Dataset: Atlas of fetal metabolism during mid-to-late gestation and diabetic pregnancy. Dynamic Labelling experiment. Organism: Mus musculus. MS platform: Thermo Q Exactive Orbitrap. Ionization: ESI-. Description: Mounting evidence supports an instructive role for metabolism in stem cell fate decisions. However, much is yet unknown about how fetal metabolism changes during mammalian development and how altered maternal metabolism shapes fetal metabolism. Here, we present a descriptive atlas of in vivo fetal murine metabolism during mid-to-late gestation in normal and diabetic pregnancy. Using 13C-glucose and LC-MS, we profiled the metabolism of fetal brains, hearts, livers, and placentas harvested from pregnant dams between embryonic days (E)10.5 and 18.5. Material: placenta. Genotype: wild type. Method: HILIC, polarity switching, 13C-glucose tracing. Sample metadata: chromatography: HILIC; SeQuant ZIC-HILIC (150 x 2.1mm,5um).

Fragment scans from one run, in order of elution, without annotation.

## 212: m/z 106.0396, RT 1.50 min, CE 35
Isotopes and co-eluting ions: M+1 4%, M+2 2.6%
106.0396 -> I=999
65.0131 -> I=141
64.0178 -> I=102
79.0286 -> I=33
95.9840 -> I=32

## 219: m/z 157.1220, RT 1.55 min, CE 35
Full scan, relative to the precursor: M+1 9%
157.1221 -> I=999
113.0594 -> I=113
134.9719 -> I=32
130.0401 -> I=23

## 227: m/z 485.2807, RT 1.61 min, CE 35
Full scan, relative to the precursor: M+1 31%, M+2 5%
485.2808 -> I=999
53.9213 -> I=51
53.9184 -> I=10
469.2500 -> I=7

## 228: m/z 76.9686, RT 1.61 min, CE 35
76.9686 -> I=999
59.9657 -> I=8

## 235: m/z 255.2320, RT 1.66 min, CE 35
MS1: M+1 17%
255.2322 -> I=999
255.1770 -> I=6

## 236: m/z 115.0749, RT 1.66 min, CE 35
115.0751 -> I=999
71.0123 -> I=324
71.0488 -> I=172

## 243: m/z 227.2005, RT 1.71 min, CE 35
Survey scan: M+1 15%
227.2007 -> I=999

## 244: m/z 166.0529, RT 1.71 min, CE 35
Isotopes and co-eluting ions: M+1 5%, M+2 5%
166.0530 -> I=999
79.9559 -> I=343
80.9637 -> I=30

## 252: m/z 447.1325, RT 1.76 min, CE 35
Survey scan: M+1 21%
447.1330 -> I=999
78.9576 -> I=42
148.9995 -> I=39
179.0095 -> I=9
277.2969 -> I=8
279.2167 -> I=6

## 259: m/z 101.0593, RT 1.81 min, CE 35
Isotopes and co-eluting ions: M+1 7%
73.0286 -> I=999

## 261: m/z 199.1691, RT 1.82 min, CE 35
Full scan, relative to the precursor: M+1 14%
199.1692 -> I=999
119.0489 -> I=651
79.9559 -> I=46
128.9956 -> I=26

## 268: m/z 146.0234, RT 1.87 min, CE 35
91.1845 -> I=999
68.9941 -> I=741
70.4233 -> I=655
52.1578 -> I=569
51.5849 -> I=516

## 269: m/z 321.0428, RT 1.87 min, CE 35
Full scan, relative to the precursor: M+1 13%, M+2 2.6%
242.0903 -> I=999
121.0283 -> I=761
122.0315 -> I=423
79.9561 -> I=365
80.9636 -> I=273
136.0472 -> I=225
120.0524 -> I=168
199.9467 -> I=165
93.1316 -> I=157

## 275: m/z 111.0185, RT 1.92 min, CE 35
111.0185 -> I=999
83.0485 -> I=133
51.9222 -> I=119
56.9848 -> I=115
64.9084 -> I=111
56.0040 -> I=100

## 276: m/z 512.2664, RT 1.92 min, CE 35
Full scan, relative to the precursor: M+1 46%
273.7170 -> I=999
189.8453 -> I=991
264.7320 -> I=979
72.9108 -> I=859

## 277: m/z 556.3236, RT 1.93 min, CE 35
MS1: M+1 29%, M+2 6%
255.2323 -> I=999
152.9944 -> I=610
78.9576 -> I=330
124.9996 -> I=232
180.0180 -> I=97
409.2345 -> I=72
96.9683 -> I=63
111.9552 -> I=60
464.2771 -> I=47
163.0151 -> I=40
179.0100 -> I=35
238.0844 -> I=32
435.2493 -> I=31
151.0153 -> I=30

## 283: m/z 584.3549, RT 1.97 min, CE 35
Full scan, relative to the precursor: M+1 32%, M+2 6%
283.2633 -> I=999
152.9944 -> I=649
78.9576 -> I=375
124.9995 -> I=252
180.0181 -> I=111
437.2648 -> I=90
96.9683 -> I=66
111.9553 -> I=56
179.0102 -> I=48
163.0150 -> I=45
463.2800 -> I=45
492.3039 -> I=39
136.9995 -> I=32

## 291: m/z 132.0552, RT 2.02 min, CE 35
115.9193 -> I=999
122.1420 -> I=88
98.0357 -> I=77
68.9943 -> I=70
51.9450 -> I=65

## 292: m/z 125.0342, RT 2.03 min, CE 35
125.0346 -> I=999
81.0330 -> I=774
83.0489 -> I=442
69.0330 -> I=424
53.8961 -> I=310

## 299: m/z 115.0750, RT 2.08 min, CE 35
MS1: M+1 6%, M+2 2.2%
115.0750 -> I=999
71.0124 -> I=104
71.0488 -> I=98
97.9298 -> I=25
79.0565 -> I=19

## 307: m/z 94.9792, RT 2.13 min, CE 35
76.9686 -> I=999
94.9792 -> I=834

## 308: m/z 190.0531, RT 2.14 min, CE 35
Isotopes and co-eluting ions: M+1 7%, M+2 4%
148.0424 -> I=999
142.0496 -> I=677
98.0597 -> I=283
190.0533 -> I=229
84.0441 -> I=227
112.0391 -> I=107
144.0440 -> I=55
100.0388 -> I=36

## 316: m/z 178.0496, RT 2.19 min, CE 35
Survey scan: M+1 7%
134.0598 -> I=999
178.0503 -> I=619
80.9638 -> I=199
79.9560 -> I=113
93.0333 -> I=34
85.9308 -> I=32

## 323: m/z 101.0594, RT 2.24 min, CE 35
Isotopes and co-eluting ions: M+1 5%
57.9552 -> I=999
83.0161 -> I=909
58.9605 -> I=850
55.0425 -> I=801

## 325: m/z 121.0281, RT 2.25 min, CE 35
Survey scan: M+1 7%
121.0281 -> I=999
93.0332 -> I=90
79.9560 -> I=35
108.0203 -> I=32
94.9917 -> I=13
93.0690 -> I=6
83.0240 -> I=5

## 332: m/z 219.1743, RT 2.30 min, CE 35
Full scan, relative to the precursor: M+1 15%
219.1745 -> I=999
193.9386 -> I=9
68.0500 -> I=8

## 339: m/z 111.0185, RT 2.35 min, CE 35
111.0186 -> I=999
83.0120 -> I=175
69.9115 -> I=141
87.0067 -> I=141

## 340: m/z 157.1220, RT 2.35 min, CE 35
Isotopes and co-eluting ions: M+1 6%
157.1221 -> I=999
113.0595 -> I=157
134.9718 -> I=44
129.0546 -> I=34
139.0744 -> I=29
136.9678 -> I=23
130.0398 -> I=23
65.0131 -> I=21

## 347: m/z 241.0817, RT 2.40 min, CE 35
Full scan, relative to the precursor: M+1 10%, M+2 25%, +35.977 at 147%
197.1284 -> I=999
236.1547 -> I=515
165.9705 -> I=493
72.0438 -> I=437
88.9064 -> I=436
126.1321 -> I=416

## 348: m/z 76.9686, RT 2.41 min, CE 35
76.9686 -> I=999
59.9658 -> I=10

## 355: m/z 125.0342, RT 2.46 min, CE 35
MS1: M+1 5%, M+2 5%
125.0343 -> I=999
100.5546 -> I=20
67.1875 -> I=20
107.2958 -> I=19
117.7642 -> I=19
50.6160 -> I=17
55.5276 -> I=16

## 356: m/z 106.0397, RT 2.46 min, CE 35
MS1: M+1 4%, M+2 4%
106.0396 -> I=999
65.0130 -> I=119
64.0179 -> I=97
100.7229 -> I=25
68.5162 -> I=24
54.2933 -> I=22

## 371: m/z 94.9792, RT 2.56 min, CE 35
76.9686 -> I=999
94.9792 -> I=767

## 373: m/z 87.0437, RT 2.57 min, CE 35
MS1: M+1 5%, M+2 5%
87.0437 -> I=999
58.5721 -> I=29

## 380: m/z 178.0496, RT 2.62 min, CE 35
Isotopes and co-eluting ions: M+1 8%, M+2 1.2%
134.0597 -> I=999
178.0507 -> I=650
79.9560 -> I=140
127.0258 -> I=52
53.9405 -> I=46

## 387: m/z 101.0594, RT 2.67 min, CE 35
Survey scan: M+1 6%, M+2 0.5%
65.4123 -> I=999
59.3671 -> I=967
74.6189 -> I=941
57.0513 -> I=882
78.7685 -> I=880
63.1229 -> I=852
94.2099 -> I=851
80.6917 -> I=838
73.8919 -> I=789

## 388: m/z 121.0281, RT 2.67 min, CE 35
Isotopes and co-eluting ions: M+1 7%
121.0282 -> I=999
93.0334 -> I=68
108.0200 -> I=23
79.9560 -> I=22
76.9786 -> I=8

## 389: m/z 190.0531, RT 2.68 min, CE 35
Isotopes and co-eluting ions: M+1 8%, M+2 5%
148.0423 -> I=999
142.0497 -> I=679
98.0598 -> I=249
190.0528 -> I=216
84.0441 -> I=210
112.0390 -> I=120
144.0438 -> I=103

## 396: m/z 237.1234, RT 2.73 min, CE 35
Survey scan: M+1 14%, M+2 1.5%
237.1236 -> I=999
193.1331 -> I=196
79.9562 -> I=18
76.0991 -> I=16
115.0990 -> I=15

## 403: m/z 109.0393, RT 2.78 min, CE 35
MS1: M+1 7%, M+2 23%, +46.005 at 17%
83.0122 -> I=999
81.2381 -> I=992
91.0088 -> I=914
58.9107 -> I=866
60.7779 -> I=859
57.7419 -> I=828
73.5879 -> I=794

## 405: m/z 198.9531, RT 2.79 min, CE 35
198.9530 -> I=999
180.9427 -> I=340
57.9743 -> I=183
128.9953 -> I=162
181.1344 -> I=86
109.9939 -> I=78
155.0697 -> I=72
58.9923 -> I=62

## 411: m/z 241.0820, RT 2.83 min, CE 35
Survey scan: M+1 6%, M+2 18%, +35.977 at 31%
138.0160 -> I=999
195.8942 -> I=828
172.1048 -> I=733
143.1613 -> I=699
78.1107 -> I=555

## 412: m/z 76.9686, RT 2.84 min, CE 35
76.9686 -> I=999
59.9660 -> I=5

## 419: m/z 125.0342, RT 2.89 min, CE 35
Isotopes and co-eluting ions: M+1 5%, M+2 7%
96.9587 -> I=999
125.0342 -> I=899
101.3297 -> I=38

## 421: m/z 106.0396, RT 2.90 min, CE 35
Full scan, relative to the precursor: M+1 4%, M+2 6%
106.0397 -> I=999
65.0130 -> I=112
64.0179 -> I=67
79.0972 -> I=26

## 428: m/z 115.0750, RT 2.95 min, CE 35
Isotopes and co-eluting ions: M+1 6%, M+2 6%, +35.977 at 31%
115.0749 -> I=999
71.0487 -> I=286
71.0124 -> I=230
73.0393 -> I=64
109.1334 -> I=55

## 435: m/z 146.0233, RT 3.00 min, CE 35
104.8898 -> I=999
58.0332 -> I=839
66.3655 -> I=828
61.3133 -> I=787

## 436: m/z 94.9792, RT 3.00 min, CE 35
76.9686 -> I=999
94.9791 -> I=689

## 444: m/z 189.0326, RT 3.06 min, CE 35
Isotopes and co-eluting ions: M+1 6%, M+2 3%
111.0076 -> I=999
143.0446 -> I=758
155.0446 -> I=563
117.8356 -> I=449
77.9408 -> I=438
85.0282 -> I=399

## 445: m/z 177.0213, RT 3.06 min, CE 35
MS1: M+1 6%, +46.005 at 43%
161.0446 -> I=999
87.0073 -> I=929
159.0614 -> I=905
92.8818 -> I=710
52.9696 -> I=613

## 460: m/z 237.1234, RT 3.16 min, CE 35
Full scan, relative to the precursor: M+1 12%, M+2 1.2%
237.1237 -> I=999
193.1331 -> I=152
124.0061 -> I=47
98.9678 -> I=21
106.0004 -> I=19
80.9642 -> I=18
68.0159 -> I=17
66.8808 -> I=15

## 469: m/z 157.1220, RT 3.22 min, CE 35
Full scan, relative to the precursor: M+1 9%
157.1221 -> I=999
113.0594 -> I=152
130.0394 -> I=61
134.9717 -> I=29
82.1116 -> I=28
52.9178 -> I=22

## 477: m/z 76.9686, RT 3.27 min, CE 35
76.9686 -> I=999
75.9608 -> I=73

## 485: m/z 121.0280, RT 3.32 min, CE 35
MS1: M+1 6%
121.0281 -> I=999
93.0330 -> I=227
79.9560 -> I=214
94.9917 -> I=49

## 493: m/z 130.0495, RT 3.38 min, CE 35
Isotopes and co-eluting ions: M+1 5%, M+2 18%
88.0390 -> I=999
130.0495 -> I=156
58.0284 -> I=38
65.0131 -> I=34

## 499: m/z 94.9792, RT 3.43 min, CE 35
76.9686 -> I=999
94.9792 -> I=679

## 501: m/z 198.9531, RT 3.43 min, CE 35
198.9532 -> I=999
180.9429 -> I=189
128.9958 -> I=172
124.9995 -> I=147
155.0817 -> I=101
78.9573 -> I=80
71.0231 -> I=61

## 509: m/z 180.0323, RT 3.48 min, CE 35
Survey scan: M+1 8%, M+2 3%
163.0386 -> I=999
135.0436 -> I=658
119.0486 -> I=302
122.7281 -> I=209
74.8276 -> I=206

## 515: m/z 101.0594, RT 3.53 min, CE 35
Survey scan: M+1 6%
59.0125 -> I=999
57.0331 -> I=101

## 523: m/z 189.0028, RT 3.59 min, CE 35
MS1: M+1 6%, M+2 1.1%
89.0230 -> I=999
59.0124 -> I=403
71.0124 -> I=279
143.0447 -> I=172
155.0448 -> I=143
117.0179 -> I=112
72.9917 -> I=95
74.0233 -> I=89
99.0549 -> I=42
111.0548 -> I=37
73.0281 -> I=32

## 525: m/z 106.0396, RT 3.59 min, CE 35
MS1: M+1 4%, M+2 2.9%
106.0396 -> I=999
65.0131 -> I=133
64.0179 -> I=110

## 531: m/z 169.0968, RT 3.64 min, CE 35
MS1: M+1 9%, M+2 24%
169.0972 -> I=999
125.0959 -> I=108
81.9519 -> I=106
56.9108 -> I=31

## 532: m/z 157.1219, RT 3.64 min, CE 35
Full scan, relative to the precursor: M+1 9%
157.1221 -> I=999
113.0594 -> I=155
95.0491 -> I=26

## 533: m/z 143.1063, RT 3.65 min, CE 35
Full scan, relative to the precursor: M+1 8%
143.1064 -> I=999
74.0234 -> I=138
99.0437 -> I=138

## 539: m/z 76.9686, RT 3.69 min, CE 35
76.9686 -> I=999
59.9658 -> I=7

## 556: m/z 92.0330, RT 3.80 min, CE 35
92.0331 -> I=999
74.0225 -> I=28
90.0174 -> I=23
65.0132 -> I=9
74.9986 -> I=7
72.9008 -> I=7

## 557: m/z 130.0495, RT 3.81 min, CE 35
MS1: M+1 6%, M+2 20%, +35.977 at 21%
67.0287 -> I=999
91.0288 -> I=689
105.0441 -> I=407
88.0388 -> I=330
124.8913 -> I=270
95.9778 -> I=268
106.9267 -> I=253
56.9866 -> I=225
57.0602 -> I=217

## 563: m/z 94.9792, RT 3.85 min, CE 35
76.9686 -> I=999
94.9792 -> I=665

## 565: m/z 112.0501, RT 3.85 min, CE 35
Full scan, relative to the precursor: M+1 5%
112.0502 -> I=999
70.0283 -> I=18
87.4021 -> I=11

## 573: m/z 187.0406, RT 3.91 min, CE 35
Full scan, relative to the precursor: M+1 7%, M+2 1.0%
187.0406 -> I=999
115.0193 -> I=477
71.0124 -> I=25

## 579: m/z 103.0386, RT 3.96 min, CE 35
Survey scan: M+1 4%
59.0124 -> I=999
73.0281 -> I=487
103.0386 -> I=357

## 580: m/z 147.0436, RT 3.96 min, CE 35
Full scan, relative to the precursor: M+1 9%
147.0436 -> I=999
119.0491 -> I=294
85.0278 -> I=124
59.0123 -> I=99

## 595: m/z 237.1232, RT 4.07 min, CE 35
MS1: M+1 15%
237.1238 -> I=999
193.1332 -> I=116
120.9757 -> I=36
115.0194 -> I=25
169.9393 -> I=21
121.9166 -> I=19
186.9370 -> I=16
208.1248 -> I=16
55.0460 -> I=13

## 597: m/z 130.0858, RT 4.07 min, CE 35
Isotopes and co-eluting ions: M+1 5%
130.0859 -> I=999
88.0389 -> I=70
58.0284 -> I=53
65.0130 -> I=9
60.8931 -> I=6
79.9464 -> I=5

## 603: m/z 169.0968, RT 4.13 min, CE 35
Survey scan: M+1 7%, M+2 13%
169.0971 -> I=999
125.0959 -> I=94
71.0124 -> I=71

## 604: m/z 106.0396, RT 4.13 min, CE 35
106.0396 -> I=999
65.0130 -> I=167
64.0179 -> I=82
54.9364 -> I=19

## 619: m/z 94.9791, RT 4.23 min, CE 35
76.9686 -> I=999
94.9792 -> I=650

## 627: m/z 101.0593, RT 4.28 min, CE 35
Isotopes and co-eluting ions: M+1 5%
101.0594 -> I=999
56.9944 -> I=25
71.0123 -> I=21
83.0123 -> I=16
60.9914 -> I=13
55.0175 -> I=12

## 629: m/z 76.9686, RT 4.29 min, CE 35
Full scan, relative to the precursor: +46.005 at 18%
76.9686 -> I=999
75.9608 -> I=70

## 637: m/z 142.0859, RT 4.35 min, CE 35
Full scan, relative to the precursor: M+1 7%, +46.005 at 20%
142.0859 -> I=999
99.9243 -> I=18
133.2999 -> I=17
137.4969 -> I=16
62.7758 -> I=14
68.1089 -> I=13
69.1803 -> I=13
67.1557 -> I=13

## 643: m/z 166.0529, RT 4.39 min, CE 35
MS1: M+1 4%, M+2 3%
166.0531 -> I=999
79.9559 -> I=355
80.9637 -> I=28

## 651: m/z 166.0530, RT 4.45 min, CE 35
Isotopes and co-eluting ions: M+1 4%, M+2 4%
81.9517 -> I=999
81.9599 -> I=151
84.2497 -> I=67

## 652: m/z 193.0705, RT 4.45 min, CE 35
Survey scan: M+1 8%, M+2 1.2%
101.0230 -> I=999
71.0124 -> I=503
85.0280 -> I=398
59.0124 -> I=321
83.0124 -> I=253
73.0281 -> I=237
113.0230 -> I=204
72.9917 -> I=137
193.0714 -> I=117
99.0074 -> I=97
89.0229 -> I=34
161.0434 -> I=32
58.0047 -> I=30

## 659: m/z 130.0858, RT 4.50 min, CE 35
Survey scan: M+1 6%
130.0860 -> I=999

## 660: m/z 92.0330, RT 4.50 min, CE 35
92.0330 -> I=999
65.0131 -> I=59
75.9890 -> I=41
90.0171 -> I=32
74.0225 -> I=30
72.0507 -> I=23
52.9896 -> I=22
60.9468 -> I=21

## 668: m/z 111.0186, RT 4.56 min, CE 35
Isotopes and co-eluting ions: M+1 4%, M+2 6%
68.9943 -> I=999
85.0280 -> I=340
75.0494 -> I=104
93.9355 -> I=102

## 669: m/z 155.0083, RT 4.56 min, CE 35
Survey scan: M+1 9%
111.0186 -> I=999

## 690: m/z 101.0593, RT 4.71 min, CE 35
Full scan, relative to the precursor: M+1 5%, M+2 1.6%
59.0125 -> I=999
73.0281 -> I=571
57.0333 -> I=215
88.0376 -> I=157

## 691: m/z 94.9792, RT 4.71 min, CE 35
76.9686 -> I=999
94.9792 -> I=578

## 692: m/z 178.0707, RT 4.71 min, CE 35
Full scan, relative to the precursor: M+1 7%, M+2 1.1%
60.9917 -> I=999
79.9559 -> I=82
116.0702 -> I=81
118.0498 -> I=63

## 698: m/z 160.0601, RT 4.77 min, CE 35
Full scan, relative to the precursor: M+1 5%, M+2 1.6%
128.0339 -> I=999
60.9917 -> I=458
116.0700 -> I=65
74.0233 -> I=60
72.0075 -> I=37
